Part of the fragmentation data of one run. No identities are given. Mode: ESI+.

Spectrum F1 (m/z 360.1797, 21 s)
88.1118,611
105.0325,1683
163.0723,10000
258.9532,572
301.1375,4658
343.0296,435
343.1501,2480
360.1828,2957

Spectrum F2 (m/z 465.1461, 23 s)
104.9921,579
136.9395,5923
186.9949,1685
202.9696,1722
218.9423,3728
284.9730,2642
300.9460,10000
301.1410,8223
382.9502,1027
465.1449,1429

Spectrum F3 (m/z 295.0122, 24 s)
212.9711,633
213.0153,214
213.0558,249
213.0799,184
221.1187,316
239.0121,223
277.1796,211
277.2169,273
278.1283,205
295.0143,10000

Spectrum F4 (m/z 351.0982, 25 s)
104.9920,790
186.9942,1741
238.1187,164
268.9971,2698
269.0861,160
269.1306,446
291.0938,384
315.1993,141
333.2085,240
351.1013,10000

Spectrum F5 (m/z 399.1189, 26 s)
136.9408,423
199.0735,410
287.0045,642
299.1615,542
301.1419,533
317.1154,10000
328.2374,666
346.2505,425

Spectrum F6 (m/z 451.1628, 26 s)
173.0773,463
301.1405,359
331.1285,1381
369.1850,382
377.0912,507
387.1915,369
391.1665,473
395.1066,1171
433.1534,723
451.1694,10000

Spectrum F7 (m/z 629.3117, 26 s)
303.1194,347
317.1152,231
349.1209,177
351.1035,2993
351.1837,373
351.2220,299
353.1913,167
385.1847,174
425.1401,261
629.3141,10000

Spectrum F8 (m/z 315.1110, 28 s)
59.0626,4731
88.1115,429
233.0726,445
233.1226,278
262.1873,295
279.1942,533
280.2039,335
297.2074,339
298.1626,337
315.1089,10000

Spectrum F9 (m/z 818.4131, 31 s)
119.0851,994
281.1385,598
387.1806,3450
404.2075,2162
415.2118,10000
432.2390,5200
818.4134,3494

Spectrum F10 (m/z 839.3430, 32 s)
425.1375,3667
453.1690,10000
839.3458,2007

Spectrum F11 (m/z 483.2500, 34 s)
69.0459,2295
119.0847,1053
133.0634,94
135.0798,265
281.1429,132
415.2119,2333
423.2234,135
483.2485,10000

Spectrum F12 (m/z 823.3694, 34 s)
409.1638,2759
437.1941,10000
823.3703,3147

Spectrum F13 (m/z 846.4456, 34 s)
119.0852,1403
135.0800,571
281.1383,1338
295.1181,458
397.2017,497
415.2109,10000
432.2377,5234
846.4430,1989

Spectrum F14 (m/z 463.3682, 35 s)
88.1131,1410
119.0851,78
120.0896,62
376.2589,174
407.0987,70
418.2198,147
428.2931,58
446.1255,75
463.3622,10000

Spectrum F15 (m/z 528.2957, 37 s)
119.0858,3338
133.0860,833
135.0802,903
327.2047,3780
394.0846,977
415.2138,10000
468.1378,3590
493.3783,1321
511.3846,1932
528.2966,6082

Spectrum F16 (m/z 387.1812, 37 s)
105.0707,4104
119.0495,191
121.0643,828
133.0651,188
175.0146,1274
231.0759,197
267.1234,305
275.0692,304
331.1302,3792
387.1858,10000

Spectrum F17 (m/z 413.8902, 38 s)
88.1148,10000
102.1310,4017
119.0857,6600
209.0817,5952
255.1227,5714
263.1334,3548
379.2112,3098
397.1913,8714
397.2636,3962
397.2797,4755

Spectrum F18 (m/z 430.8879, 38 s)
119.0846,522
133.0649,10000
151.0760,417
279.1225,1918
297.1326,8394
414.1990,620
414.2133,504
415.2049,682

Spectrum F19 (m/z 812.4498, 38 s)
398.2406,10000
627.5405,555
812.4443,2380

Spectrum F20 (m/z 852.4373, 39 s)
437.1933,10000
438.1979,9424

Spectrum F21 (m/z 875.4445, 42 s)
119.0850,1337
415.2130,5004
416.2155,4710
432.2377,2115
433.2432,1956
443.2078,4357
444.2090,4794
460.2611,7904
461.2628,10000
839.3427,1172

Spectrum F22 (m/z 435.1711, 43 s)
119.0857,2300
120.0887,2053
135.0803,886
136.0842,941
165.0304,600
183.0411,873
229.0020,2253
379.1085,526
418.2204,10000
435.1707,5796

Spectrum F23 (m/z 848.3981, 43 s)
119.0855,1438
120.0889,567
281.1385,645
282.1418,468
415.2134,6797
416.2169,10000
417.2199,6626
432.2404,3086
433.2437,4736
434.2466,3142

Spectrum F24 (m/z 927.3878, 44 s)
453.1564,1609
513.1812,10000
867.3644,4751
927.3869,6685

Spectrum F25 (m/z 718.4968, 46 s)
304.2992,10000
415.2135,1136

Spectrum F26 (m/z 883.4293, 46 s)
437.1935,4070
469.2189,10000
883.4192,5435

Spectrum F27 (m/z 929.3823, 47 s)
437.1926,1707
473.1487,504
513.1790,417
514.1831,695
515.1938,10000
867.3650,1199
869.3690,952
929.3953,5493

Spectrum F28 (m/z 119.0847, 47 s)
60.0468,504
65.0397,814
77.0400,1566
78.0465,517
91.0555,2871
103.0555,769
104.0611,695
115.0521,626
117.0738,1227
119.0857,10000

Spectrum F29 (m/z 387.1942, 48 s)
175.0148,3328
231.0781,515
275.0675,807
313.1216,715
314.1229,2256
331.1305,9058
370.1849,3689
387.1937,10000

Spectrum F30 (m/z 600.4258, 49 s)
119.0850,898
135.0788,281
186.2209,2993
230.2467,1083
231.2541,426
281.1390,314
415.2121,2054
415.2544,338
583.4498,359
600.4324,10000

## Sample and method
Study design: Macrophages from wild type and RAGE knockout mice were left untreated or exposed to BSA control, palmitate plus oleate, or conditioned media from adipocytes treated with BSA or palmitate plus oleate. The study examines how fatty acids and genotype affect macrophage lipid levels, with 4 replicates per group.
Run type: pooled QC
Method: QTOF positive mode
Study: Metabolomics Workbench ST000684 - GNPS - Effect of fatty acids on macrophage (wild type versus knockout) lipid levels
